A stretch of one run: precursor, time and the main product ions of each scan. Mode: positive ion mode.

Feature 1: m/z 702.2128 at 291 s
{223.064 : 14 / 267.003 : 10 / 281.050 : 18 / 297.081 : 10 / 341.019 : 28 / 355.071 : 65 / 371.102 : 55 / 429.089 : 40 / 445.122 : 38 / 643.271 : 6 / 643.295 : 20 / 644.296 : 42 / 667.169 : 14 / 702.212 : 100}

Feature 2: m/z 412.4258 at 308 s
{59.063 : 100 / 87.044 : 5 / 175.134 : 5 / 218.019 : 4 / 232.985 : 9 / 274.943 : 7 / 293.007 : 6 / 310.981 : 5 / 354.371 : 7 / 367.265 : 5 / 367.377 : 5 / 395.268 : 42 / 395.384 : 7 / 412.427 : 74}

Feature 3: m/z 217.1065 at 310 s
{55.059 : 10 / 83.053 : 7 / 98.975 : 12 / 111.046 : 17 / 113.059 : 4 / 115.964 : 16 / 127.072 : 6 / 129.059 : 4 / 133.974 : 5 / 155.071 : 23 / 157.974 : 7 / 173.080 : 26 / 175.986 : 27 / 217.109 : 100}

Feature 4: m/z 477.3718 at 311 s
{59.062 : 40 / 195.034 : 9 / 215.142 : 23 / 223.053 : 32 / 243.177 : 11 / 271.206 : 27 / 279.116 : 28 / 305.029 : 7 / 335.174 : 58 / 361.096 : 43 / 386.223 : 11 / 417.160 : 100 / 445.361 : 13 / 477.370 : 45}

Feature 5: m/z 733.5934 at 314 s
{184.073 : 27 / 675.541 : 100 / 733.591 : 20}

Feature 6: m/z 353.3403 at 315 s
{59.066 : 9 / 69.073 : 33 / 116.965 : 10 / 146.871 : 20 / 148.889 : 48 / 190.929 : 8 / 195.032 : 14 / 232.985 : 95 / 250.993 : 10 / 250.999 : 20 / 293.004 : 100 / 293.082 : 8 / 311.011 : 43 / 311.980 : 22}

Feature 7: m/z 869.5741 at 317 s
{184.073 : 19 / 675.544 : 100 / 675.604 : 1 / 697.515 : 1 / 697.531 : 2 / 749.461 : 2 / 824.584 : 2 / 869.572 : 22}

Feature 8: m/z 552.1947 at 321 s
{207.034 : 44 / 223.063 : 100 / 225.041 : 14 / 281.051 : 70 / 297.081 : 9 / 299.063 : 10 / 313.112 : 20 / 341.016 : 31 / 355.070 : 44 / 371.103 : 30 / 429.088 : 48 / 445.123 : 59 / 535.161 : 13 / 552.195 : 40}

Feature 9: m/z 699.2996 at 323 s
{184.074 : 100 / 195.036 : 16 / 364.165 : 15 / 371.038 : 30 / 516.480 : 71 / 617.118 : 10 / 620.999 : 29 / 638.458 : 30 / 639.451 : 20 / 640.467 : 30 / 682.366 : 31 / 682.410 : 46 / 697.506 : 10 / 697.540 : 46}

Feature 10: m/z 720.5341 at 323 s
{184.075 : 7 / 185.070 : 2 / 280.258 : 2 / 461.781 : 2 / 500.481 : 8 / 501.482 : 2 / 518.497 : 7 / 621.349 : 15 / 680.424 : 6 / 690.988 : 4 / 691.019 : 2 / 701.563 : 2 / 718.223 : 2 / 720.534 : 100}

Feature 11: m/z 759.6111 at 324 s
{184.074 : 27 / 701.560 : 100}

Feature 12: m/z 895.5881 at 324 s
{184.074 : 17 / 701.559 : 100 / 895.588 : 18}

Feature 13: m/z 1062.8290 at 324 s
{184.073 : 10 / 442.299 : 2 / 540.489 : 3 / 664.448 : 5 / 664.482 : 14 / 665.456 : 3 / 701.559 : 100 / 702.569 : 6 / 723.545 : 75 / 724.534 : 5 / 724.560 : 6 / 725.551 : 6 / 1045.656 : 5 / 1062.822 : 48}

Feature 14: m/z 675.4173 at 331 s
{125.000 : 2 / 184.073 : 100 / 657.513 : 2 / 657.537 : 3 / 658.432 : 3 / 675.422 : 93}

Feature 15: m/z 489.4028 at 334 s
{59.063 : 14 / 59.074 : 3 / 195.031 : 3 / 237.098 : 1 / 328.252 : 10 / 472.333 : 4 / 489.407 : 100}

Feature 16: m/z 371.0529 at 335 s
{59.063 : 12 / 116.969 : 29 / 134.982 : 6 / 195.036 : 48 / 259.188 : 7 / 268.960 : 4 / 292.993 : 5 / 293.025 : 5 / 310.985 : 15 / 311.001 : 7 / 329.006 : 9 / 353.030 : 4 / 354.386 : 10 / 371.056 : 100}

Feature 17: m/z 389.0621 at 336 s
{116.969 : 26 / 134.978 : 4 / 152.992 : 2 / 195.037 : 100 / 329.005 : 1 / 371.054 : 18 / 389.065 : 6}

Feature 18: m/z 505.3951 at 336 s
{59.062 : 79 / 117.036 : 1 / 200.125 : 2 / 408.334 : 2 / 408.367 : 2 / 444.968 : 5 / 444.983 : 1 / 450.304 : 2 / 470.374 : 6 / 505.398 : 100}

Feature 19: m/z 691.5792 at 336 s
{125.001 : 2 / 184.074 : 100 / 185.077 : 32 / 186.078 : 14 / 673.548 : 2 / 673.570 : 2}

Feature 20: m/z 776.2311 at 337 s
{184.075 : 16 / 223.065 : 7 / 281.054 : 12 / 341.020 : 12 / 355.070 : 40 / 371.102 : 44 / 429.089 : 18 / 445.122 : 24 / 503.111 : 17 / 519.137 : 7 / 593.452 : 16 / 717.451 : 16 / 741.202 : 14 / 776.233 : 100}

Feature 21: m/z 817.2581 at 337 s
{59.063 : 12 / 179.109 : 12 / 184.075 : 5 / 219.174 : 34 / 220.180 : 6 / 233.190 : 5 / 470.232 : 6 / 688.392 : 5 / 744.463 : 14 / 758.429 : 5 / 759.568 : 10 / 780.572 : 5 / 800.539 : 8 / 817.260 : 100}

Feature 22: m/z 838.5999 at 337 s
{184.074 : 12 / 626.991 : 2 / 780.553 : 100 / 820.618 : 2 / 838.611 : 17}

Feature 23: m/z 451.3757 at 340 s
{59.063 : 12 / 151.075 : 10 / 165.092 : 14 / 177.091 : 13 / 265.181 : 9 / 279.197 : 7 / 293.213 : 6 / 307.231 : 8 / 321.239 : 6 / 373.308 : 11 / 391.324 : 17 / 409.333 : 31 / 434.211 : 8 / 451.378 : 100}

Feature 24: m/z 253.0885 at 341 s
{59.063 : 43 / 88.938 : 3 / 114.950 : 2 / 116.968 : 71 / 134.979 : 7 / 152.988 : 3 / 195.037 : 100 / 253.089 : 10}

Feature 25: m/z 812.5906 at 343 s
{184.073 : 20 / 203.146 : 2 / 219.175 : 6 / 502.327 : 1 / 627.539 : 2 / 754.534 : 100 / 794.607 : 8}

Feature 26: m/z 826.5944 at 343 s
{184.073 : 16 / 643.473 : 6 / 767.463 : 7 / 768.546 : 1 / 768.580 : 1 / 808.585 : 67 / 823.912 : 1 / 826.589 : 100}

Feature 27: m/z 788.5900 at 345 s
{184.074 : 14 / 594.486 : 3 / 730.538 : 100 / 788.594 : 25}

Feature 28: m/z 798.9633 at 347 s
{184.072 : 100 / 217.014 : 21 / 411.034 : 11 / 613.532 : 7 / 769.029 : 31 / 780.584 : 86 / 781.557 : 16}

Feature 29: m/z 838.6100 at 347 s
{184.073 : 13 / 780.551 : 100 / 820.621 : 2 / 838.609 : 18}

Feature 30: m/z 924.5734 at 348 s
{184.073 : 10 / 730.536 : 100 / 924.571 : 30}

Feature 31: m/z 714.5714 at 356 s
{86.096 : 2 / 124.998 : 3 / 146.985 : 2 / 184.074 : 41 / 502.494 : 5 / 520.513 : 3 / 542.493 : 22 / 573.480 : 27 / 666.480 : 37 / 685.036 : 2 / 685.566 : 3 / 701.306 : 3 / 703.574 : 100 / 704.575 : 7}

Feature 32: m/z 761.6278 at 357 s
{184.074 : 30 / 685.565 : 1 / 703.575 : 100 / 761.621 : 12}

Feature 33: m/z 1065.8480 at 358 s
{184.076 : 11 / 542.481 : 1 / 542.501 : 2 / 666.492 : 16 / 685.559 : 3 / 703.576 : 100 / 704.574 : 17 / 722.473 : 1 / 725.554 : 62 / 726.563 : 3 / 780.541 : 4 / 806.556 : 1 / 1065.844 : 32}

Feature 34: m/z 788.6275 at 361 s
{184.073 : 20 / 361.273 : 1 / 603.533 : 4 / 647.501 : 12 / 730.538 : 4 / 770.610 : 1 / 780.550 : 2 / 782.566 : 1 / 786.088 : 1 / 788.624 : 100}

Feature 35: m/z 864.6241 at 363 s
{184.073 : 10 / 806.567 : 100 / 846.628 : 1 / 864.621 : 21}

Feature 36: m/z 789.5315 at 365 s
{184.073 : 100 / 185.079 : 13 / 502.318 : 6 / 503.327 : 7 / 603.534 : 56 / 604.541 : 42 / 648.510 : 84 / 729.494 : 5 / 729.531 : 23 / 731.595 : 88 / 768.850 : 5 / 772.535 : 11 / 780.567 : 10 / 782.569 : 41}

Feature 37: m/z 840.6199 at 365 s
{184.073 : 12 / 782.569 : 100 / 840.622 : 20}

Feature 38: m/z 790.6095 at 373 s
{184.074 : 20 / 369.352 : 12 / 404.389 : 4 / 649.519 : 1 / 732.554 : 100 / 756.552 : 4 / 757.560 : 3}

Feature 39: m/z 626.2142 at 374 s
{207.031 : 6 / 223.065 : 24 / 267.001 : 20 / 281.049 : 33 / 297.080 : 9 / 299.058 : 5 / 341.018 : 23 / 355.071 : 91 / 359.038 : 6 / 371.102 : 100 / 429.083 : 12 / 445.122 : 40 / 591.496 : 7 / 626.219 : 100}

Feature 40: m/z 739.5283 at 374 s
{59.062 : 8 / 534.524 : 5 / 556.503 : 63 / 598.470 : 3 / 680.500 : 100 / 680.564 : 4}

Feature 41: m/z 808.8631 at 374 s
{86.098 : 2 / 125.001 : 4 / 184.073 : 100 / 185.077 : 34 / 186.078 : 12 / 805.978 : 8}

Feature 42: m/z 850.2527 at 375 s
{184.072 : 4 / 267.003 : 3 / 281.053 : 10 / 341.017 : 8 / 355.069 : 44 / 371.101 : 28 / 429.084 : 17 / 445.116 : 18 / 577.128 : 4 / 645.493 : 4 / 792.555 : 3 / 815.185 : 3 / 815.219 : 10 / 850.247 : 100}

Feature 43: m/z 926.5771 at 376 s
{184.073 : 11 / 732.553 : 100 / 866.556 : 3 / 866.577 : 2 / 909.484 : 1 / 926.577 : 28}

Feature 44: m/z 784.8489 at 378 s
{86.098 : 2 / 125.000 : 5 / 184.073 : 100 / 185.076 : 52 / 186.078 : 23 / 782.053 : 10}

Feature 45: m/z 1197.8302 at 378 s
{184.076 : 24 / 717.613 : 12 / 758.572 : 46 / 759.554 : 29 / 780.526 : 7 / 781.552 : 6 / 782.570 : 100 / 783.563 : 38 / 784.572 : 9 / 804.566 : 13 / 806.563 : 49 / 807.560 : 16 / 832.583 : 23 / 1197.827 : 35}

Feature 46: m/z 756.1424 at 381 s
{125.000 : 2 / 184.074 : 100 / 185.078 : 2}

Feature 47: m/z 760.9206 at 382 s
{86.098 : 3 / 125.000 : 6 / 184.073 : 100 / 185.076 : 54 / 186.078 : 31 / 497.340 : 2 / 498.347 : 2 / 758.133 : 11}

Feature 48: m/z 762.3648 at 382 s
{184.073 : 100 / 185.077 : 46 / 186.077 : 47 / 187.080 : 9 / 760.576 : 9}

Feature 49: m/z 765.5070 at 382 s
{184.073 : 2 / 579.533 : 48 / 580.536 : 48 / 623.501 : 8 / 624.506 : 100 / 748.544 : 4}

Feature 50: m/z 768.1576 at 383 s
{184.074 : 20 / 185.076 : 3 / 327.290 : 1 / 579.534 : 100 / 751.546 : 6 / 758.569 : 50 / 759.572 : 75 / 760.575 : 43 / 761.576 : 2}

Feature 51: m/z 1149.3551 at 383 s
{184.073 : 7 / 758.569 : 100 / 759.574 : 14 / 780.550 : 4 / 781.556 : 4 / 782.569 : 48 / 783.574 : 6 / 1149.346 : 3}

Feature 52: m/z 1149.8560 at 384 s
{184.073 : 11 / 758.569 : 100 / 759.571 : 50 / 760.577 : 4 / 780.551 : 2 / 781.556 : 2 / 782.569 : 46 / 783.571 : 25 / 784.579 : 4 / 1149.847 : 2}

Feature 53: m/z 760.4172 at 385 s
{86.098 : 3 / 125.000 : 5 / 184.074 : 100 / 185.077 : 52 / 186.078 : 24 / 497.344 : 2 / 498.348 : 1 / 758.134 : 10}

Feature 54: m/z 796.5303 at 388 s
{184.073 : 29 / 579.533 : 14 / 580.538 : 100 / 607.554 : 1 / 737.451 : 8 / 779.562 : 14 / 784.583 : 10 / 785.587 : 6 / 786.591 : 2 / 790.574 : 2 / 791.579 : 2}

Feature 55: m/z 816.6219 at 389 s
{184.074 : 15 / 758.569 : 100 / 808.582 : 5 / 816.616 : 20}

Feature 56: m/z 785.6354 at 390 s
{86.098 : 4 / 125.000 : 8 / 184.073 : 100 / 184.962 : 3 / 185.076 : 41 / 522.354 : 2 / 523.359 : 3 / 602.523 : 2 / 783.066 : 17}

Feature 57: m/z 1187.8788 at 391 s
{184.073 : 11 / 758.567 : 14 / 759.568 : 7 / 772.580 : 4 / 782.567 : 12 / 783.573 : 7 / 784.583 : 100 / 785.588 : 31 / 786.587 : 5 / 806.564 : 27 / 807.570 : 16 / 808.582 : 52 / 809.591 : 17 / 1187.863 : 16}

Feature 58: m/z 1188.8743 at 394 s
{184.073 : 10 / 758.569 : 2 / 772.580 : 2 / 773.591 : 2 / 784.584 : 100 / 785.587 : 58 / 786.589 : 8 / 806.568 : 3 / 807.567 : 5 / 808.583 : 47 / 809.588 : 26 / 810.593 : 4 / 834.597 : 1 / 1188.862 : 6}

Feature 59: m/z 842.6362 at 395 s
{184.074 : 11 / 784.584 : 100 / 842.637 : 15}

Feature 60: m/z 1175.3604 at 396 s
{184.073 : 13 / 758.569 : 44 / 759.566 : 13 / 766.572 : 37 / 772.583 : 7 / 773.589 : 7 / 782.567 : 16 / 784.582 : 100 / 785.586 : 28 / 806.566 : 6 / 807.572 : 6 / 808.583 : 42 / 809.586 : 6 / 1175.357 : 15}

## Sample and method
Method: positive mode
Run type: pooled QC
Project: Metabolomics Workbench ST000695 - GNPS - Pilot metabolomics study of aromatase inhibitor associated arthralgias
